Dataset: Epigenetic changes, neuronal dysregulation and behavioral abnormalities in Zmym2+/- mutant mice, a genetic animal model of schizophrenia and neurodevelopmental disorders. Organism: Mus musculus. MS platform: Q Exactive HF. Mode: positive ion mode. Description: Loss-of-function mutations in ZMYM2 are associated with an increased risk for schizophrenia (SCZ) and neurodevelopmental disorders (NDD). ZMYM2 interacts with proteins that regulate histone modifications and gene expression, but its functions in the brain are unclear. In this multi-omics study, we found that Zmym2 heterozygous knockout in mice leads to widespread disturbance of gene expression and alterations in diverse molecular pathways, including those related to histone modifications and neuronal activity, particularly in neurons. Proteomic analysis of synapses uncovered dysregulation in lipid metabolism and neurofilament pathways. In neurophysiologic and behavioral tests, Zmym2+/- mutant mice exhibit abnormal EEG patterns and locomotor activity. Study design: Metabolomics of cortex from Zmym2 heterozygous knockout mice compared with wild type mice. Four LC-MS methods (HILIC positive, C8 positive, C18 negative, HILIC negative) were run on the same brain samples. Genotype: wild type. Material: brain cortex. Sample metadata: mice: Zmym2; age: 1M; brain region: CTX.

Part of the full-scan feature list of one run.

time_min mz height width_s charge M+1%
12.45 100.076 2.1e6 1 1 6
12.46 206.055 5.2e5 2 - -
12.46 125.987 1.2e6 2 - -
12.46 84.960 2.7e5 1 - -
12.47 123.056 2.9e5 1 - -
12.48 124.087 6.1e5 2 - -
12.48 206.055 4.7e5 11 - -
12.49 158.027 5.9e5 3 - -
12.49 123.056 3.1e5 3 - -
12.49 100.076 2.1e6 3 - -
12.49 125.987 1.2e6 2 - -
12.49 247.167 9.3e5 2 - -
12.50 167.013 6.1e5 11 - -
12.50 124.087 6.1e5 2 - -
12.50 74.097 1.0e6 2 - -
12.50 118.087 9.1e5 2 - -
12.51 100.076 2.1e6 2 - -
12.51 216.085 5.9e5 5 - -
12.51 118.065 2.9e5 6 - -
12.51 84.960 3.0e5 3 - -
12.52 158.027 5.7e5 1 - -
12.52 74.096 1.1e6 2 - -
12.53 124.087 5.9e5 1 - -
12.53 185.077 8.5e5 3 - -
12.53 141.000 3.1e5 2 - -
12.53 100.076 2.1e6 1 - -
12.53 158.027 6.4e5 2 - -
12.54 74.096 1.1e6 2 - -
12.54 247.167 8.4e5 6 - -
12.54 114.066 1.2e6 18 - -
12.54 118.087 1.0e6 2 - -
12.54 124.087 6.1e5 1 - -
12.55 100.076 2.2e6 2 - -
12.55 123.056 3.1e5 4 - -
12.55 74.096 1.1e6 2 - -
12.55 216.085 5.8e5 2 - -
12.57 141.000 3.0e5 1 - -
12.57 118.065 2.9e5 3 - -
12.57 125.987 1.2e6 5 - -
12.57 196.170 1.1e6 23 - -
12.57 124.087 6.3e5 2 - -
12.57 84.960 3.1e5 4 - -
12.58 100.076 2.2e6 2 - -
12.58 118.087 9.2e5 2 - -
12.59 74.097 1.1e6 1 - -
12.59 141.001 2.8e5 2 - -
12.60 123.056 2.9e5 1 - -
12.61 74.097 1.1e6 4 - -
12.61 216.085 6.0e5 3 - -
12.61 132.077 3.9e5 2 - -
12.62 74.096 1.1e6 2 - -
12.62 129.139 3.6e5 2 - -
12.62 118.065 3.0e5 3 - -
12.62 141.001 2.9e5 2 - -
12.63 185.077 5.8e5 5 - -
12.63 123.056 3.0e5 3 - -
12.63 100.076 2.2e6 2 - -
12.63 84.960 3.1e5 1 - -
12.65 118.065 3.1e5 4 - -
12.66 231.116 7.3e5 59 - -
12.67 123.056 3.1e5 1 - -
12.67 124.087 6.0e5 3 - -
12.68 100.076 2.2e6 2 - -
12.68 141.001 3.3e5 4 - -
12.68 118.087 9.9e5 4 - -
12.68 247.167 9.3e5 5 - -
12.69 123.056 3.1e5 4 - -
12.69 185.077 4.7e5 2 - -
12.70 129.139 3.6e5 5 - -
12.71 100.076 2.0e6 1 - -
12.71 118.087 9.9e5 6 - -
12.71 114.067 9.5e5 11 - -
12.71 247.167 8.5e5 9 - -
12.71 124.087 5.9e5 4 - -
12.71 125.987 1.2e6 5 - -
12.71 158.027 7.4e5 8 - -
12.71 216.086 6.9e5 14 - -
12.71 118.065 3.0e5 3 - -
12.72 84.960 3.6e5 19 - -
12.72 141.000 3.4e5 2 - -
12.72 74.097 1.1e6 3 - -
12.74 118.065 3.0e5 1 - -
12.75 141.001 3.1e5 2 - -
12.76 123.056 2.9e5 3 - -
12.76 129.139 3.4e5 3 - -
12.77 74.097 1.1e6 2 - -
12.78 100.076 2.1e6 2 - -
12.80 141.001 3.1e5 3 - -
12.81 74.097 1.1e6 4 - -
12.83 125.987 1.1e6 4 - -
12.83 141.959 3.4e5 19 - -
12.83 129.139 3.0e5 2 - -
12.84 100.076 2.2e6 4 - -
12.84 198.185 1.9e6 27 - -
12.84 182.985 3.9e5 28 - -
12.84 118.065 3.3e5 7 - -
12.85 74.097 1.1e6 2 - -
12.85 196.170 1.0e6 3 - -
12.86 100.076 2.1e6 3 1 6
12.86 231.116 7.1e5 12 - -
12.86 141.001 3.1e5 7 - -
12.88 125.987 1.1e6 4 - -
12.88 196.170 1.0e6 9 - -
12.88 124.087 5.7e5 2 - -
12.88 118.065 2.9e5 1 - -
12.89 74.096 1.2e6 2 - -
12.90 114.067 9.8e5 7 - -
12.90 129.139 3.0e5 6 - -
12.91 125.987 1.1e6 2 - -
12.92 124.087 5.5e5 2 - -
12.92 100.076 2.1e6 2 - -
12.92 118.065 3.0e5 4 - -
12.93 125.987 1.1e6 2 - -
12.95 141.001 2.9e5 1 - -
12.97 198.186 1.7e6 3 - -
12.97 216.086 6.1e5 3 - -
12.97 74.097 1.1e6 6 - -
12.97 125.987 1.1e6 3 - -
12.97 147.169 4.6e5 8 - -
12.97 141.959 3.6e5 7 - -
12.98 84.960 2.8e5 4 - -
12.98 129.139 2.7e5 4 - -
12.99 182.985 4.2e5 10 - -
13.00 118.065 3.0e5 2 - -
13.00 100.076 1.9e6 2 - -
13.01 74.097 1.1e6 5 - -
13.02 198.186 1.8e6 3 - -
13.02 124.087 5.8e5 8 - -
13.02 123.056 3.1e5 8 - -
13.03 196.170 1.0e6 3 - -
13.04 100.076 2.1e6 4 - -
13.04 125.987 1.1e6 2 - -
13.04 216.086 6.2e5 4 - -
13.04 118.065 3.0e5 3 - -
13.05 141.001 3.1e5 9 - -
13.05 231.116 7.1e5 3 - -
13.06 125.987 1.1e6 1 - -
13.07 124.087 5.3e5 2 - -
13.08 74.097 1.1e6 3 - -
13.08 231.116 7.0e5 7 - -
13.08 216.085 6.2e5 4 - -
13.08 182.985 4.3e5 5 - -
13.08 125.987 1.1e6 1 - -
13.08 118.065 3.0e5 1 - -
13.09 114.067 9.8e5 5 - -
13.09 118.087 9.4e5 6 - -
13.10 100.076 2.0e6 1 - -
13.13 125.987 1.0e6 1 - -
13.13 182.985 4.5e5 1 - -
13.14 100.076 2.1e6 4 - -
13.14 118.087 8.5e5 1 - -
13.15 74.097 1.1e6 7 - -
13.15 196.170 1.0e6 7 - -
13.16 125.987 1.1e6 1 - -
13.16 182.985 4.6e5 2 - -
13.16 123.056 3.0e5 4 - -
13.16 100.076 2.2e6 2 - -
13.16 198.185 1.8e6 7 - -
13.16 118.087 9.4e5 2 - -
13.16 216.086 6.8e5 5 - -
13.16 124.087 5.6e5 3 - -
13.16 118.065 2.9e5 1 - -
13.16 129.139 2.6e5 1 - -
13.17 114.067 1.0e6 7 - -
13.17 147.169 4.1e5 5 - -
13.17 84.960 3.0e5 53 - -
13.17 100.076 2.1e6 2 - -
13.19 118.065 3.0e5 3 - -
13.20 124.087 5.4e5 2 - -
13.20 125.987 1.1e6 4 - -
13.20 141.959 4.2e5 14 - -
13.22 100.076 2.1e6 2 - -
13.22 124.087 5.3e5 7 - -
13.22 182.985 4.8e5 6 - -
13.24 231.116 7.2e5 6 - -
13.24 216.086 6.5e5 3 - -
13.24 141.959 4.2e5 2 - -
13.24 118.065 3.2e5 4 - -
13.24 129.139 2.6e5 3 - -
13.24 196.170 1.0e6 2 - -
13.26 147.169 3.9e5 6 - -
13.26 141.001 3.1e5 9 - -
13.28 231.116 7.1e5 4 - -
13.29 247.167 7.0e5 14 - -
13.29 125.987 1.1e6 2 - -
13.29 118.087 9.3e5 6 - -
13.30 74.097 1.2e6 6 - -
13.30 182.985 4.9e5 3 - -
13.30 100.076 2.1e6 5 - -
13.31 198.185 1.8e6 5 - -
13.31 114.067 9.8e5 8 - -
13.31 216.086 6.3e5 4 - -
13.32 100.076 2.1e6 1 - -
13.34 141.001 3.2e5 4 - -
13.35 100.076 2.1e6 2 - -
13.35 74.097 1.1e6 2 - -
13.35 118.065 3.0e5 6 - -
13.35 182.985 5.4e5 2 - -
13.35 100.076 2.1e6 1 1 6
13.35 198.185 1.8e6 4 - -
13.35 118.087 9.0e5 4 - -
13.36 123.056 3.1e5 6 - -
13.37 124.087 5.8e5 4 - -
13.37 182.985 5.3e5 2 - -
13.37 74.097 1.2e6 2 - -
13.38 216.086 6.3e5 4 - -
13.38 141.001 3.2e5 5 - -
13.40 100.076 2.0e6 2 - -
13.41 231.116 7.5e5 13 - -
13.42 100.076 2.1e6 2 - -
13.42 114.067 9.5e5 5 - -
13.42 124.087 4.9e5 2 - -
13.42 158.027 6.8e5 53 - -
13.43 100.076 1.9e6 1 - -
13.43 125.987 1.0e6 4 - -
13.44 74.097 1.2e6 2 - -
13.44 118.087 8.8e5 5 - -
13.46 100.076 2.2e6 2 - -
13.46 216.086 6.2e5 5 - -
13.46 124.087 5.2e5 2 - -
13.46 198.186 1.8e6 5 - -
13.46 196.170 1.0e6 14 - -
13.46 182.985 5.9e5 7 - -
13.46 141.001 2.9e5 2 - -
13.46 123.056 2.9e5 6 - -
13.47 141.959 4.9e5 16 - -
13.48 118.065 3.0e5 6 - -
13.49 124.087 5.1e5 2 - -
13.49 100.076 2.0e6 2 - -
13.49 123.056 2.7e5 2 - -
13.52 114.067 1.1e6 3 - -
13.52 118.087 9.1e5 4 - -
13.52 147.169 3.1e5 2 - -
13.54 100.076 2.2e6 2 - -
13.54 198.185 1.8e6 3 - -
13.54 141.959 5.2e5 2 - -
13.54 118.065 2.9e5 3 - -
13.56 124.087 5.1e5 6 - -
13.56 74.097 1.1e6 2 - -
13.56 182.985 5.7e5 6 - -
13.58 100.076 2.1e6 1 - -
13.58 118.065 2.8e5 2 - -
13.59 198.185 1.8e6 7 - -
13.59 125.987 9.9e5 4 - -
13.59 114.067 8.5e5 2 - -
13.59 118.087 8.3e5 1 - -
13.59 141.959 5.4e5 3 - -
13.59 123.056 2.8e5 6 - -
13.59 100.076 2.1e6 4 - -
13.60 141.001 3.1e5 4 - -
13.60 118.066 2.7e5 1 - -
13.60 216.085 6.6e5 6 - -
13.61 141.001 3.0e5 3 - -
13.63 100.076 2.1e6 1 - -
13.63 118.065 2.9e5 2 - -
13.65 182.985 5.8e5 2 - -
13.66 114.067 8.3e5 2 - -
13.66 123.056 3.0e5 4 - -
13.67 216.086 6.3e5 5 - -
13.67 118.065 2.9e5 2 - -
13.68 214.093 2.9e5 2 - -
13.69 198.186 1.8e6 6 - -
13.69 231.116 7.1e5 15 - -
13.70 74.097 1.2e6 6 - -
13.70 124.087 5.3e5 6 - -
13.70 100.076 2.1e6 2 - -
13.70 125.987 9.9e5 3 - -
13.70 118.087 8.4e5 4 - -
13.70 182.985 6.3e5 3 - -
13.73 100.076 2.1e6 3 - -
13.74 125.987 9.5e5 2 - -
13.74 182.985 6.1e5 3 - -
13.74 196.170 1.0e6 6 - -
13.75 100.076 2.0e6 2 - -
13.75 216.086 6.2e5 2 - -
13.76 125.987 9.8e5 1 - -
13.77 74.097 1.2e6 2 - -
13.77 118.087 8.5e5 2 - -
13.77 141.959 5.7e5 11 - -
13.77 100.076 2.2e6 4 1 6
13.77 125.987 9.8e5 2 - -
13.77 124.087 5.3e5 3 - -
13.77 214.093 2.5e5 1 - -
13.78 198.186 1.8e6 2 1 15
13.78 196.170 1.0e6 2 - -
13.78 247.167 5.9e5 2 - -
13.78 123.056 2.9e5 6 - -
13.80 216.086 6.6e5 7 - -
13.82 100.076 2.1e6 1 - -
13.82 231.116 7.0e5 5 - -
13.82 74.097 1.1e6 3 - -
13.82 100.076 2.1e6 1 - -
13.83 100.076 2.0e6 1 - -
13.85 114.067 1.0e6 8 - -
13.87 100.076 2.1e6 2 - -
13.87 125.987 9.8e5 2 - -
13.87 124.087 5.0e5 5 - -
13.87 167.013 5.1e5 3 - -
13.88 74.097 1.2e6 3 - -
13.88 141.959 6.2e5 5 - -
13.88 118.065 3.0e5 15 - -
13.89 100.076 2.2e6 2 - -
13.90 198.186 1.8e6 4 - -
13.90 196.170 1.0e6 4 - -
13.90 125.987 9.7e5 1 - -
13.90 158.027 6.7e5 9 - -
13.91 167.013 4.9e5 2 - -
13.91 124.087 4.8e5 1 - -
13.92 114.067 8.6e5 2 - -
13.93 100.076 2.1e6 2 - -
13.93 118.087 8.6e5 5 - -
13.94 74.097 1.2e6 3 - -
13.94 125.987 1.0e6 2 - -
13.94 129.103 2.6e5 5 - -
13.95 100.076 2.2e6 2 - -
13.95 158.027 6.8e5 9 - -
13.95 141.001 3.3e5 16 - -
13.96 114.067 9.6e5 3 - -
13.96 247.167 6.1e5 24 - -
13.98 231.116 7.4e5 14 - -
14.01 74.097 1.2e6 5 - -
14.01 118.087 8.3e5 4 - -
14.01 182.985 7.8e5 10 - -
14.01 124.087 4.9e5 7 - -
14.02 198.186 1.8e6 7 - -
14.02 196.170 1.0e6 7 - -
14.02 125.987 1.0e6 2 - -
14.03 167.013 5.2e5 8 - -
14.03 100.076 2.0e6 2 - -
14.04 141.959 6.7e5 10 - -
14.05 74.097 1.1e6 4 - -
14.06 141.001 3.1e5 5 - -
14.06 100.076 2.0e6 2 - -
14.07 196.170 1.0e6 4 - -
14.07 158.027 6.6e5 1 - -
14.08 216.086 6.6e5 14 - -
14.08 84.960 2.8e5 8 - -
14.08 198.186 1.7e6 4 - -
14.09 182.986 7.7e5 4 - -
14.09 167.013 5.1e5 6 - -
14.10 100.076 2.1e6 2 - -
14.10 125.987 9.9e5 5 - -
14.10 141.959 7.0e5 4 - -
14.10 114.067 9.6e5 4 - -
14.11 146.165 2.7e6 2 - -
14.13 216.086 6.4e5 3 - -
14.13 141.001 3.1e5 3 - -
14.13 196.170 1.0e6 1 - -
14.13 114.067 7.9e5 2 - -
14.14 184.074 5.9e5 2 - -
14.14 124.087 5.0e5 6 - -
14.14 74.097 1.1e6 2 - -
14.14 118.087 8.0e5 2 - -
14.15 118.065 3.2e5 14 - -
14.15 74.097 1.0e6 2 - -
14.15 146.165 2.8e6 3 1 0
14.15 198.186 1.7e6 3 - -
14.15 231.116 7.2e5 3 - -
14.15 141.959 7.1e5 3 - -
14.15 124.087 4.9e5 1 - -
14.16 125.987 9.5e5 1 - -
14.16 184.074 5.2e5 1 - -
14.16 100.076 2.1e6 1 1 6
14.17 196.170 9.9e5 2 - -
14.17 182.985 7.9e5 4 - -
14.17 124.087 4.9e5 7 - -
14.18 100.076 2.2e6 3 1 6
14.18 125.987 9.6e5 2 - -
14.18 114.067 8.3e5 2 - -
14.18 231.116 7.4e5 2 - -
14.18 141.959 7.4e5 5 - -
14.18 184.074 5.5e5 8 - -
14.18 118.065 3.0e5 1 - -
14.18 158.027 7.1e5 9 - -
14.18 84.960 2.7e5 22 - -
14.19 74.097 1.0e6 3 - -
14.22 100.076 2.0e6 1 - -
14.23 114.067 8.4e5 3 - -
14.23 196.170 9.9e5 3 - -
14.24 198.186 1.7e6 3 - -
14.24 216.086 6.3e5 3 - -
14.24 74.097 1.1e6 2 - -
14.24 182.985 8.4e5 3 - -
14.25 141.001 2.9e5 4 - -
14.25 125.987 1.0e6 1 - -
14.26 146.165 2.6e6 2 - -
14.27 74.097 1.2e6 2 - -
14.27 125.987 9.9e5 1 - -
14.27 182.985 8.4e5 5 - -
14.27 167.013 5.4e5 11 - -
14.27 123.056 3.0e5 12 - -
14.28 196.170 1.0e6 5 - -
14.29 74.097 1.1e6 3 - -
14.29 118.087 8.4e5 8 - -
14.30 100.076 2.2e6 2 - -
14.30 231.116 7.7e5 8 - -
14.30 141.001 3.1e5 5 - -
14.31 125.987 9.6e5 2 - -
14.32 100.076 2.1e6 2 - -
14.32 118.087 8.3e5 8 - -
